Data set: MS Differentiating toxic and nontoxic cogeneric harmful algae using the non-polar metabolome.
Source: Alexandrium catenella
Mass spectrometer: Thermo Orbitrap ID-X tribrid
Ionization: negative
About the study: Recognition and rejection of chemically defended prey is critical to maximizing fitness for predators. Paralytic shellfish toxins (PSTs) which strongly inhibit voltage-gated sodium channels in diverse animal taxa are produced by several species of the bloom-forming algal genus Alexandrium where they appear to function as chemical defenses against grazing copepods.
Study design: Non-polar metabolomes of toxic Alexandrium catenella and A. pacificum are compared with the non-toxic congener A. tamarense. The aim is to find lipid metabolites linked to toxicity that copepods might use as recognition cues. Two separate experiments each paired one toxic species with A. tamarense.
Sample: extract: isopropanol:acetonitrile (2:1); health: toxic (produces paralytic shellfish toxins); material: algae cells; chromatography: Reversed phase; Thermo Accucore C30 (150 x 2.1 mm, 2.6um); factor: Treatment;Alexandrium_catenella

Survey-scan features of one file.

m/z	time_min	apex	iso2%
1015.566	5.40	8.9e4	-
1908.065	5.41	5.3e5	-
986.513	5.41	3.2e5	26
924.512	5.41	1.8e5	-
1752.116	5.41	1.3e5	-
1849.048	5.42	5.2e5	42
923.518	5.42	2.5e5	-
168.836	5.42	2.4e5	-
1869.054	5.42	1.7e5	79
923.500	5.42	1.7e5	-
1680.095	5.42	1.4e5	-
156.981	5.42	1.0e5	-
1002.554	5.42	9.0e4	-
173.435	5.43	2.5e5	-
1848.046	5.43	2.3e5	-
941.567	5.43	1.9e5	-
1014.517	5.43	1.7e5	-
174.829	5.43	1.1e5	-
663.025	5.43	9.2e4	-
170.833	5.44	4.0e5	-
818.564	5.44	3.9e5	-
172.830	5.44	2.5e5	-
923.509	5.44	2.5e5	-
961.504	5.44	2.0e5	-
972.668	5.44	1.9e5	-
963.500	5.44	1.1e5	-
172.832	5.44	1.1e5	-
686.508	5.44	1.1e5	-
767.568	5.44	1.1e5	-
1917.037	5.44	9.7e4	-
819.557	5.44	8.9e4	-
991.505	5.45	5.7e5	31
1892.069	5.45	2.6e5	-
1838.061	5.45	1.8e5	-
1013.514	5.45	1.6e5	-
1060.497	5.45	1.5e5	-
986.540	5.46	3.8e5	-
999.534	5.46	3.5e5	31
858.595	5.46	1.9e5	-
1635.073	5.46	1.7e5	-
1071.697	5.46	1.6e5	-
467.284	5.46	1.2e5	-
268.986	5.46	1.1e5	-
1289.904	5.46	1.1e5	-
864.479	5.46	9.4e4	-
1041.581	5.47	2.2e5	-
981.522	5.47	2.2e5	-
1045.682	5.47	2.0e5	-
1380.021	5.47	1.7e5	-
276.992	5.47	1.3e5	-
587.013	5.47	1.2e5	-
1666.961	5.47	9.5e4	-
691.500	5.47	9.1e4	-
825.498	5.48	5.3e5	25
701.492	5.48	5.1e5	30
859.599	5.48	1.9e5	-
822.519	5.48	1.8e5	-
1086.783	5.48	1.7e5	-
1650.064	5.48	1.4e5	65
1378.044	5.48	1.2e5	-
968.515	5.48	1.0e5	-
691.515	5.48	9.5e4	-
159.975	5.49	2.0e5	-
1274.876	5.49	1.3e5	-
1273.874	5.49	1.0e5	-
1876.042	5.49	9.6e4	-
897.503	5.49	9.0e4	-
633.557	5.50	3.9e5	-
1618.037	5.50	2.2e5	84
1059.493	5.50	1.8e5	-
1381.024	5.50	1.4e5	-
837.568	5.50	1.4e5	-
483.009	5.50	1.1e5	-
823.515	5.51	5.6e5	22
895.577	5.51	2.9e5	19
954.515	5.51	1.9e5	-
1406.037	5.51	1.7e5	53
887.626	5.51	1.6e5	-
1019.501	5.51	1.6e5	-
747.542	5.51	1.4e5	-
405.071	5.51	1.2e5	-
440.998	5.51	1.0e5	-
1009.700	5.51	9.0e4	-
881.575	5.51	1.2e5	-
1013.673	5.51	9.2e4	-
769.547	5.53	1.0e5	-
294.950	5.53	9.7e4	-
809.579	5.54	1.4e5	-
387.026	5.54	1.3e5	-
767.568	5.54	1.1e5	-
595.541	5.54	1.1e5	-
248.996	5.55	9.0e4	-
299.099	5.56	3.9e5	-
771.563	5.56	3.7e5	-
1009.555	5.56	1.0e5	-
341.145	5.57	1.3e5	-
259.002	5.58	1.7e5	-
212.911	5.58	1.6e5	-
537.018	5.58	1.2e5	-
242.987	5.58	9.9e4	-
789.565	5.59	3.3e5	-
969.551	5.59	3.1e5	-
696.471	5.59	2.3e5	-
593.082	5.59	1.3e5	-
358.994	5.59	1.2e5	-
1035.532	5.59	1.2e5	-
1153.942	5.60	2.7e5	33
645.495	5.60	1.8e5	-
759.488	5.60	1.1e5	-
787.594	5.61	4.4e5	13
797.579	5.61	2.2e5	-
345.104	5.61	2.0e5	-
677.572	5.61	1.4e5	-
435.007	5.61	1.1e5	-
194.989	5.61	1.0e5	-
273.017	5.62	1.1e5	-
467.014	5.62	1.0e5	-
368.999	5.62	9.9e4	-
1179.958	5.63	4.6e5	34
796.566	5.63	1.8e5	-
241.011	5.63	1.1e5	-
218.989	5.63	9.9e4	-
1045.679	5.63	1.5e5	-
1178.961	5.63	1.2e5	-
417.017	5.63	1.1e5	-
1133.773	5.63	9.0e4	-
1018.513	5.64	5.7e5	18
942.660	5.64	2.3e5	28
1021.513	5.64	1.0e5	-
807.563	5.64	9.7e4	-
805.620	5.65	4.1e5	-
1088.664	5.65	2.1e5	34
821.579	5.65	2.1e5	-
1121.694	5.65	1.9e5	-
1079.683	5.65	1.1e5	-
997.694	5.65	1.0e5	-
1039.566	5.65	1.0e5	-
316.948	5.65	9.6e4	-
1231.973	5.66	4.8e5	34
1204.977	5.66	3.3e5	-
969.524	5.66	2.7e5	-
1353.832	5.66	1.6e5	-
1031.684	5.66	1.6e5	-
861.610	5.66	1.6e5	-
1047.547	5.66	1.4e5	-
681.531	5.66	1.1e5	-
1043.705	5.66	9.6e4	-
518.473	5.66	9.5e4	-
293.176	5.67	4.6e5	-
847.538	5.67	4.1e5	-
1161.820	5.67	3.3e5	36
975.944	5.67	2.6e5	24
987.561	5.67	2.1e5	-
601.460	5.67	1.6e5	-
703.494	5.67	1.6e5	-
1011.571	5.67	1.5e5	-
665.498	5.67	1.5e5	-
809.594	5.67	1.4e5	-
241.218	5.67	1.4e5	-
975.694	5.67	1.3e5	-
1230.976	5.67	1.2e5	-
983.684	5.67	1.2e5	-
1001.694	5.67	1.2e5	-
985.699	5.67	1.1e5	-
1015.689	5.67	1.1e5	-
999.678	5.67	1.1e5	-
907.667	5.67	1.1e5	-
987.489	5.67	1.1e5	-
1060.718	5.67	1.0e5	96
415.021	5.67	1.0e5	-
213.015	5.67	1.0e5	-
351.008	5.67	1.0e5	-
913.642	5.67	9.6e4	-
1061.623	5.67	9.5e4	-
1091.497	5.67	9.3e4	-
971.665	5.68	4.3e5	-
970.564	5.68	4.1e5	20
745.578	5.68	4.0e5	-
795.563	5.68	3.5e5	-
593.487	5.68	3.0e5	-
691.515	5.68	2.9e5	-
981.524	5.68	2.8e5	-
542.492	5.68	2.6e5	-
945.650	5.68	1.8e5	-
1017.689	5.68	1.6e5	-
1086.783	5.68	1.5e5	-
847.594	5.68	1.1e5	-
664.552	5.68	1.1e5	-
949.679	5.68	1.1e5	-
479.091	5.68	1.1e5	-
749.557	5.68	1.0e5	-
993.559	5.68	1.0e5	-
781.544	5.68	9.5e4	-
180.973	5.68	9.0e4	-
639.477	5.69	4.3e5	-
248.961	5.69	4.0e5	-
595.542	5.69	2.5e5	-
969.561	5.69	1.7e5	-
1032.018	5.69	1.3e5	-
397.889	5.69	1.1e5	-
451.002	5.69	1.0e5	-
849.577	5.69	1.0e5	-
685.486	5.69	9.4e4	-
451.039	5.69	8.9e4	-
1248.311	5.70	4.9e5	58
1247.311	5.70	3.8e5	-
896.509	5.70	2.3e5	-
341.004	5.70	2.0e5	-
1113.654	5.70	1.9e5	-
1375.014	5.70	1.9e5	-
591.404	5.70	1.9e5	-
1018.531	5.70	1.4e5	-
950.502	5.70	1.3e5	-
541.488	5.70	1.3e5	-
547.399	5.70	1.1e5	-
583.038	5.70	1.0e5	-
1158.841	5.70	1.0e5	-
565.405	5.71	3.6e5	-
1490.058	5.71	1.8e5	-
564.408	5.71	1.6e5	-
1550.034	5.71	1.4e5	87
590.408	5.71	1.4e5	-
1434.989	5.71	9.5e4	-
565.011	5.71	9.5e4	-
659.487	5.71	9.1e4	-
723.484	5.72	5.7e5	12
722.487	5.72	2.3e5	-
645.467	5.72	1.1e5	-
883.577	5.73	2.3e5	-
961.496	5.73	1.7e5	-
170.833	5.73	1.3e5	-
848.348	5.74	4.2e5	-
949.498	5.74	9.4e4	-
1038.546	5.75	2.0e5	-
1080.557	5.75	1.8e5	-
929.568	5.75	1.5e5	-
1673.915	5.75	1.2e5	-
1900.090	5.75	1.2e5	-
1000.529	5.75	5.3e5	33
691.500	5.75	1.2e5	-
1115.540	5.76	2.2e5	-
1231.718	5.76	1.5e5	-
956.586	5.76	1.4e5	-
1132.470	5.76	1.3e5	-
1095.523	5.77	3.4e5	-
173.435	5.77	2.2e5	-
1909.062	5.77	1.9e5	-
1899.085	5.77	1.6e5	-
258.901	5.77	1.3e5	-
1674.921	5.77	1.2e5	-
1461.003	5.77	1.1e5	-
1165.537	5.77	1.1e5	-
1179.554	5.77	1.0e5	-
992.375	5.77	9.1e4	-
173.436	5.78	3.1e5	-
1055.532	5.78	2.9e5	-
1071.520	5.78	2.0e5	-
212.911	5.78	1.9e5	-
1781.151	5.78	1.9e5	-
1083.534	5.78	1.6e5	-
1083.465	5.78	1.6e5	-
1672.912	5.78	1.3e5	-
974.819	5.78	1.1e5	-
997.520	5.78	1.0e5	-
628.552	5.78	9.4e4	-
200.859	5.79	2.6e5	-
955.583	5.79	2.6e5	-
1896.084	5.79	2.5e5	-
1057.504	5.79	2.4e5	55
1990.067	5.79	1.8e5	-
1115.509	5.79	1.4e5	-
1197.543	5.79	1.3e5	-
1232.721	5.79	1.1e5	-
1147.546	5.79	1.0e5	-
1119.515	5.80	3.9e5	32
1027.530	5.80	2.7e5	-
1045.679	5.80	2.1e5	-
1993.075	5.80	1.9e5	-
1116.543	5.80	1.6e5	-
1041.499	5.80	1.4e5	-
931.667	5.80	1.3e5	-
969.523	5.81	2.3e5	-
1133.530	5.81	1.9e5	-
1081.560	5.81	1.4e5	-
693.037	5.81	9.9e4	-
909.593	5.82	2.9e5	-
1910.067	5.82	1.6e5	-
236.996	5.82	9.9e4	-
610.541	5.83	5.4e5	-
988.710	5.83	2.5e5	-
724.519	5.83	1.6e5	-
1035.498	5.83	9.9e4	-
1187.502	5.83	9.0e4	-
1906.049	5.84	1.8e5	-
779.568	5.84	1.4e5	-
969.523	5.84	1.3e5	-
825.604	5.84	1.1e5	-
749.499	5.85	4.6e5	-
921.503	5.85	4.1e5	29
748.503	5.85	1.1e5	-
1366.980	5.85	9.0e4	-
1020.677	5.87	1.6e5	-
247.000	5.87	1.0e5	-
801.574	5.87	1.9e5	-
1046.682	5.87	1.1e5	-
681.512	5.88	5.1e5	10
1662.873	5.88	2.6e5	74
987.561	5.88	2.3e5	-
680.515	5.88	1.6e5	-
156.981	5.89	2.2e5	-
551.517	5.89	1.6e5	-
1013.550	5.89	1.2e5	-
926.673	5.89	9.8e4	-
1059.715	5.90	1.6e5	-
1014.553	5.90	1.2e5	-
397.889	5.90	1.0e5	-
1396.765	5.90	1.0e5	63
1002.535	5.90	9.2e4	-
1304.820	5.90	9.0e4	-
1025.713	5.91	1.8e5	-
1043.683	5.91	1.2e5	-
170.833	5.91	1.1e5	-
316.948	5.91	1.1e5	-
1013.730	5.91	1.0e5	-
999.697	5.92	3.9e5	-
174.956	5.92	1.6e5	-
1346.750	5.93	5.6e5	33
811.594	5.93	2.7e5	-
707.527	5.93	2.1e5	-
840.313	5.93	1.3e5	-
276.992	5.93	1.2e5	-
220.984	5.93	1.0e5	-
883.523	5.94	2.7e5	-
1100.799	5.94	2.5e5	-
1069.613	5.94	9.7e4	-
672.870	5.94	9.6e4	-
368.999	5.94	9.5e4	-
912.504	5.95	2.5e5	-
1368.732	5.95	2.2e5	-
383.014	5.95	9.1e4	-
997.555	5.96	4.6e5	21
977.490	5.96	1.9e5	-
1373.962	5.96	9.5e4	-
1027.566	5.97	1.2e5	-
1382.750	5.97	1.0e5	-
569.022	5.97	9.8e4	-
565.011	5.97	9.5e4	-
1001.704	5.97	9.4e4	-
244.986	5.97	9.3e4	-
509.459	5.98	3.0e5	-
1071.682	5.98	2.8e5	17
437.023	5.98	1.5e5	-
242.987	5.98	1.0e5	-
226.995	5.99	1.2e5	-
971.666	5.99	9.8e4	-
1247.745	5.99	1.7e5	42
735.578	6.00	1.3e5	-
809.609	6.00	9.0e4	-
308.998	6.01	1.8e5	-
323.013	6.01	1.5e5	-
1041.704	6.01	1.3e5	-
451.002	6.01	1.0e5	-
1043.683	6.01	1.0e5	-
259.002	6.02	1.7e5	-
667.515	6.03	5.2e5	-
998.577	6.03	1.8e5	94
241.011	6.03	1.3e5	-
831.636	6.03	1.1e5	-
1069.756	6.03	1.1e5	-
440.998	6.03	1.0e5	-
1063.563	6.04	2.4e5	33
1191.740	6.05	3.1e5	31
423.007	6.05	1.6e5	-
593.082	6.05	1.5e5	-
1205.755	6.05	1.0e5	-
467.014	6.05	1.0e5	-
597.017	6.05	9.9e4	-
447.028	6.05	9.7e4	-
401.005	6.05	9.6e4	-
326.988	6.05	9.0e4	-
337.029	6.06	1.3e5	-
483.009	6.06	1.2e5	-
273.017	6.06	1.1e5	-
521.138	6.06	9.1e4	-
299.099	6.07	4.2e5	-
192.989	6.07	1.4e5	-
451.039	6.07	1.1e5	-
1093.736	6.07	9.9e4	-
315.007	6.07	9.8e4	-
385.010	6.07	9.4e4	-
200.998	6.07	9.2e4	-
1147.713	6.09	4.3e5	28
405.017	6.09	1.6e5	-
218.989	6.09	1.1e5	-
1060.627	6.09	9.2e4	-
777.565	6.10	2.2e5	-
341.145	6.10	1.4e5	-
387.026	6.10	1.4e5	-
547.022	6.10	9.1e4	-
293.176	6.11	2.2e5	-
